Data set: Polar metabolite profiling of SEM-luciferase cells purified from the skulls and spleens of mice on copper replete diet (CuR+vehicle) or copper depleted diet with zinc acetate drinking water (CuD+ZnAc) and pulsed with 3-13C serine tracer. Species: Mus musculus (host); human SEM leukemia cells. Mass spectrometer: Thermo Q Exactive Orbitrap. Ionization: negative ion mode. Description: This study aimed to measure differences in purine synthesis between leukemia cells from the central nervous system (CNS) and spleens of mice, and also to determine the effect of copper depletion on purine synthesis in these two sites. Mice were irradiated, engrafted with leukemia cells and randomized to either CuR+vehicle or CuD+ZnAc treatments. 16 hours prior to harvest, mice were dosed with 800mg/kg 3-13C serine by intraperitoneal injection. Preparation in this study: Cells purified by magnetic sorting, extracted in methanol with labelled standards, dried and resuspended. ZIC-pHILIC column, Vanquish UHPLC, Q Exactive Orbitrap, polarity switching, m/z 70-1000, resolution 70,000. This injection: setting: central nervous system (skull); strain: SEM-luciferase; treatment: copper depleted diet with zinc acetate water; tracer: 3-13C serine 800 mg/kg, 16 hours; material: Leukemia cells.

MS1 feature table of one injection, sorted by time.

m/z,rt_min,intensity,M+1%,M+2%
443.015,9.37,1.5e6,-,-
127.999,9.37,1.1e6,-,-
566.115,9.37,1.1e6,26,-
86.001,9.37,6.6e5,-,-
196.062,9.37,6.0e5,-,-
112.041,9.37,5.9e5,-,-
213.002,9.37,5.8e5,-,-
126.020,9.37,5.4e5,-,-
312.086,9.37,4.7e5,-,-
541.086,9.37,4.4e5,-,-
124.994,9.37,3.0e5,-,-
384.052,9.39,3.0e6,-,-
425.005,9.39,2.9e6,-,-
273.039,9.39,2.1e6,-,-
130.999,9.39,1.9e6,-,-
191.029,9.39,1.0e6,-,-
217.017,9.39,8.3e5,-,-
364.058,9.39,6.2e5,-,-
599.021,9.39,5.8e5,-,-
199.171,9.39,3.8e5,-,-
282.039,9.39,3.5e5,-,-
301.019,9.39,3.4e5,-,-
181.015,9.39,3.2e5,-,-
502.982,9.39,3.1e5,-,-
119.035,9.40,1.9e6,-,-
628.060,9.40,1.4e6,-,-
191.011,9.40,1.2e6,-,-
789.146,9.40,9.6e5,-,-
820.088,9.40,9.5e5,-,-
584.125,9.40,8.9e5,-,-
193.036,9.40,7.7e5,-,-
441.051,9.40,7.4e5,-,-
379.031,9.40,6.3e5,-,-
147.038,9.40,6.2e5,-,-
251.018,9.40,5.7e5,-,-
465.067,9.40,4.1e5,-,-
175.036,9.40,3.9e5,-,-
125.025,9.40,3.9e5,-,-
94.030,9.40,2.9e5,-,-
191.036,9.40,2.9e5,-,-
361.019,9.42,2.2e6,-,-
152.981,9.42,2.2e6,-,-
253.051,9.42,1.6e6,-,-
494.048,9.42,1.3e6,-,-
405.030,9.42,1.0e6,-,-
168.991,9.42,9.0e5,-,-
129.015,9.42,7.8e5,-,-
586.995,9.42,6.1e5,-,-
103.040,9.42,4.9e5,-,-
85.005,9.42,4.9e5,-,-
418.046,9.42,3.8e5,-,-
101.026,9.42,3.4e5,-,-
422.077,9.42,3.1e5,-,-
112.012,9.44,1.7e6,-,-
423.041,9.44,1.6e6,31,-
343.030,9.44,9.3e5,-,-
427.967,9.44,8.5e5,-,-
342.077,9.44,7.3e5,-,-
91.040,9.44,4.3e5,-,-
299.039,9.44,3.8e5,-,-
319.049,9.44,3.4e5,-,-
143.108,9.44,3.1e5,-,-
229.036,9.44,3.0e5,-,-
317.111,9.44,2.9e5,-,-
173.083,9.44,2.6e5,-,-
213.982,9.46,3.7e6,11,-
201.005,9.46,1.6e6,-,-
147.036,9.46,1.2e6,-,-
102.028,9.46,1.1e6,-,-
322.046,9.46,1.1e6,-,-
769.081,9.46,9.3e5,-,-
505.068,9.46,5.8e5,-,-
346.025,9.46,3.9e5,-,-
100.988,9.46,3.8e5,-,-
116.007,9.46,3.4e5,-,-
128.980,9.46,3.2e5,-,-
515.106,9.48,1.2e6,-,-
298.071,9.48,1.1e6,-,-
888.119,9.48,8.5e5,-,-
290.089,9.48,7.2e5,-,-
385.053,9.48,7.1e5,-,-
774.075,9.48,6.5e5,-,-
589.025,9.48,4.5e5,-,-
129.059,9.48,3.3e5,-,-
255.033,9.48,3.3e5,-,-
557.080,9.50,1.5e6,25,-
354.022,9.50,1.5e6,-,-
464.050,9.50,1.5e6,-,-
292.021,9.50,1.3e6,-,-
708.066,9.50,9.7e5,-,-
310.032,9.50,5.4e5,-,-
337.042,9.50,5.4e5,-,-
435.056,9.50,5.2e5,-,-
137.036,9.50,3.8e5,-,-
539.068,9.52,3.4e6,27,-
481.041,9.52,2.4e6,43,-
381.544,9.52,2.0e6,33,-
274.011,9.52,8.8e5,-,-
567.044,9.52,7.3e5,-,-
171.042,9.52,6.8e5,-,-
183.007,9.52,5.4e5,-,-
615.149,9.52,4.5e5,-,-
312.027,9.52,4.3e5,-,-
210.983,9.52,3.1e5,-,-
451.052,9.52,3.0e5,-,-
207.031,9.52,2.8e5,-,-
323.079,9.54,2.8e6,15,-
140.006,9.54,2.4e6,-,-
755.106,9.54,2.1e6,-,-
350.051,9.54,2.0e6,-,-
270.039,9.54,1.9e6,-,-
140.005,9.54,1.1e6,-,-
382.552,9.54,6.1e5,-,-
320.358,9.54,5.4e5,-,-
251.042,9.54,4.7e5,-,-
533.117,9.54,4.2e5,-,-
261.029,9.54,4.1e5,-,-
130.040,9.54,3.6e5,-,-
189.052,9.54,3.0e5,-,-
332.040,9.56,2.5e6,11,-
140.036,9.56,6.7e5,-,-
229.084,9.56,5.7e5,-,-
304.018,9.56,4.7e5,-,-
140.001,9.56,4.6e5,-,-
338.027,9.56,3.7e5,-,-
249.026,9.56,2.9e5,-,-
195.030,9.56,2.7e5,-,-
265.149,9.56,2.1e5,-,-
614.081,9.58,8.7e5,-,-
849.087,9.58,7.9e5,-,-
403.557,9.58,6.3e5,-,-
177.986,9.58,4.7e5,-,-
91.717,9.58,4.0e5,-,-
473.059,9.58,3.2e5,-,-
181.992,9.58,3.2e5,-,-
281.249,9.58,3.0e5,-,-
140.983,9.58,2.8e5,-,-
293.052,9.58,2.7e5,-,-
377.035,9.60,2.5e6,38,-
896.122,9.60,1.5e6,31,-
288.050,9.60,1.1e6,-,-
726.075,9.60,6.6e5,-,-
282.029,9.60,6.5e5,-,-
185.010,9.60,5.4e5,-,-
241.961,9.60,5.4e5,-,-
773.112,9.60,4.8e5,-,-
416.145,9.60,4.4e5,-,-
739.106,9.60,4.4e5,-,-
880.126,9.60,4.0e5,-,-
167.989,9.60,4.0e5,-,-
156.031,9.60,3.8e5,-,-
340.999,9.60,3.3e5,-,-
598.085,9.60,2.3e5,-,-
175.087,9.60,2.1e5,-,-
770.104,9.61,2.8e6,41,13
911.123,9.61,2.1e6,43,-
986.134,9.61,2.1e6,25,-
275.126,9.61,2.0e6,-,-
202.073,9.61,1.7e6,-,-
464.099,9.61,1.5e6,-,-
314.029,9.61,1.5e6,-,-
629.082,9.61,1.1e6,-,-
161.994,9.61,1.1e6,-,-
411.060,9.61,7.3e5,-,-
510.042,9.61,6.8e5,-,-
369.023,9.61,4.4e5,-,-
87.010,9.61,3.3e5,-,-
651.063,9.61,3.3e5,-,-
93.904,9.61,3.1e5,-,-
123.009,9.61,3.0e5,-,-
197.913,9.61,2.9e5,-,-
878.112,9.61,2.7e5,-,-
444.034,9.63,3.7e6,9,-
267.074,9.63,3.4e6,17,-
141.009,9.63,2.2e6,-,-
80.965,9.63,2.1e6,-,-
316.045,9.63,1.4e6,-,-
605.119,9.63,1.2e6,-,-
217.990,9.63,1.2e6,-,-
585.054,9.63,1.1e6,-,-
555.065,9.63,9.9e5,-,-
695.092,9.63,9.4e5,-,-
175.018,9.63,7.9e5,-,-
318.988,9.63,6.9e5,-,-
867.095,9.63,6.1e5,-,-
78.235,9.63,3.3e5,-,-
454.573,9.65,1.3e6,68,-
197.978,9.65,1.0e6,-,-
140.057,9.65,9.0e5,-,-
139.969,9.65,8.7e5,-,-
154.981,9.65,6.9e5,-,-
175.989,9.65,6.8e5,-,-
630.076,9.65,6.5e5,-,-
116.036,9.65,5.4e5,-,-
345.028,9.65,3.3e5,-,-
98.490,9.65,3.0e5,-,-
381.050,9.65,2.9e5,-,-
910.154,9.65,2.6e5,-,-
100.041,9.67,1.2e6,-,-
755.078,9.67,1.1e6,41,-
